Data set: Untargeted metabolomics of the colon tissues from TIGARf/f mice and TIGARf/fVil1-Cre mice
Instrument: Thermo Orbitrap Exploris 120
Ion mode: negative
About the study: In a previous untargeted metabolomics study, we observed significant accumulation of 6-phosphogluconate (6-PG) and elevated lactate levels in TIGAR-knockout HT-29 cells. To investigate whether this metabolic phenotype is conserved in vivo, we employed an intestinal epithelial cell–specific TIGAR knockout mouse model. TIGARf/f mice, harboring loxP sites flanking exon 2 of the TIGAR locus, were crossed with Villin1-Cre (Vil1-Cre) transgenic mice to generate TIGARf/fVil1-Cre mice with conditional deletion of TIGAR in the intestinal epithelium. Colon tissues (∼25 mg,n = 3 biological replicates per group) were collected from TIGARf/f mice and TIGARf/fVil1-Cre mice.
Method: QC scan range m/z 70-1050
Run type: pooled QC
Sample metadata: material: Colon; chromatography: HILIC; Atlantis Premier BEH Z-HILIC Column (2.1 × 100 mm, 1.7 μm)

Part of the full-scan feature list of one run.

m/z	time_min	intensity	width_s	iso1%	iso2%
174.9546	3.85	2.4e4	13	-	-
238.9684	3.85	2.2e4	14	-	-
263.0124	3.86	8.0e4	12	-	-
606.9412	3.86	7.4e4	10	-	-
211.1339	3.86	6.9e4	39	-	-
426.9608	3.86	6.5e4	6	-	-
664.9831	3.86	5.2e4	9	-	-
748.9539	3.86	3.1e4	10	-	-
294.0231	3.86	2.7e4	6	-	-
852.9502	3.86	2.6e4	10	-	-
934.9522	3.86	2.3e4	4	-	-
463.0099	3.87	8.2e4	13	-	-
582.8970	3.87	3.3e4	9	-	-
666.9507	3.87	3.1e4	11	-	-
642.9906	3.87	2.6e4	10	-	-
706.8850	3.87	2.3e4	5	-	-
485.0027	3.88	1.2e5	12	18	-
118.9695	3.88	1.0e5	14	-	-
590.9673	3.88	8.8e4	11	-	-
284.2676	3.88	6.2e4	29	-	-
664.9006	3.88	4.7e4	9	-	-
542.9621	3.88	3.8e4	11	-	-
146.0247	3.88	3.4e4	9	-	-
666.8986	3.88	2.5e4	6	-	-
527.9123	3.88	2.4e4	7	-	-
481.9828	3.88	2.3e4	4	-	-
487.9773	3.89	4.8e4	10	-	-
691.9187	3.89	4.2e4	7	-	-
201.9501	3.89	2.8e4	9	-	-
511.9389	3.89	2.5e4	9	-	-
640.9395	3.89	2.4e4	7	-	-
328.9843	3.89	5.2e4	11	-	-
117.0207	3.89	4.0e4	28	-	-
381.9297	3.89	3.2e4	6	-	-
568.0093	3.89	3.0e4	11	-	-
830.9565	3.89	2.6e4	9	-	-
291.0073	3.89	2.5e4	8	-	-
643.0885	3.89	2.4e4	10	-	-
438.9659	3.89	2.3e4	6	-	-
141.0241	3.90	4.2e4	9	-	-
114.9349	3.90	3.6e4	26	-	-
746.9037	3.90	3.5e4	9	-	-
728.9371	3.90	3.1e4	6	-	-
280.9784	3.91	1.3e5	11	-	-
754.9737	3.91	9.4e4	9	-	-
649.0092	3.91	8.5e4	11	-	-
99.0064	3.91	4.9e4	28	-	-
284.0306	3.91	4.0e4	12	-	-
285.0260	3.91	3.1e4	10	-	-
157.9707	3.91	2.8e4	13	-	-
568.9738	3.91	2.5e4	10	-	-
422.9904	3.91	2.5e4	9	-	-
444.9845	3.92	6.6e4	9	-	-
651.9828	3.92	5.2e4	10	-	-
569.9803	3.92	4.5e4	10	-	-
593.9419	3.92	4.1e4	9	-	-
566.9229	3.92	3.8e4	7	-	-
627.0161	3.92	3.7e4	10	-	-
227.2016	3.92	3.4e4	28	-	-
814.9821	3.92	3.4e4	9	-	-
80.9168	3.92	3.2e4	8	-	-
508.9641	3.92	5.7e4	11	-	-
650.9762	3.92	3.4e4	10	-	-
460.9586	3.92	3.4e4	10	-	-
320.9713	3.92	3.2e4	9	-	-
146.9580	3.92	2.9e4	9	-	-
627.9387	3.92	2.6e4	9	-	-
367.0286	3.92	2.5e4	6	-	-
591.0249	3.92	2.4e4	7	-	-
447.0343	3.93	1.4e5	11	26	-
345.0149	3.93	1.0e5	11	-	-
675.9448	3.93	5.4e4	10	-	-
624.9646	3.93	4.3e4	9	-	-
147.9630	3.93	3.7e4	13	-	-
821.0025	3.93	3.4e4	7	-	-
246.9813	3.93	3.1e4	14	-	-
192.9112	3.93	2.9e4	7	-	-
176.9810	3.93	2.7e4	14	-	-
896.9845	3.93	2.3e4	6	-	-
672.9709	3.94	1.0e5	10	-	-
472.0033	3.94	7.0e4	10	-	-
450.0089	3.94	3.7e4	8	-	-
224.0230	3.94	3.4e4	26	-	-
166.9837	3.94	3.1e4	11	-	-
712.9627	3.94	3.0e4	8	-	-
651.9006	3.94	2.9e4	8	-	-
828.9067	3.94	2.9e4	7	-	-
741.9737	3.94	2.4e4	7	-	-
567.0061	3.95	1.2e5	11	-	-
636.0089	3.95	5.4e4	8	-	-
282.9756	3.95	5.3e4	10	-	-
732.9793	3.95	4.8e4	9	52	-
146.0823	3.95	4.0e4	3	-	-
283.9531	3.95	4.0e4	10	-	-
757.9476	3.95	3.8e4	9	-	-
714.9551	3.95	3.4e4	8	-	-
552.9981	3.95	2.8e4	9	-	-
447.9592	3.95	2.8e4	9	-	-
300.0395	3.95	2.6e4	2	-	-
708.8823	3.95	2.4e4	5	-	-
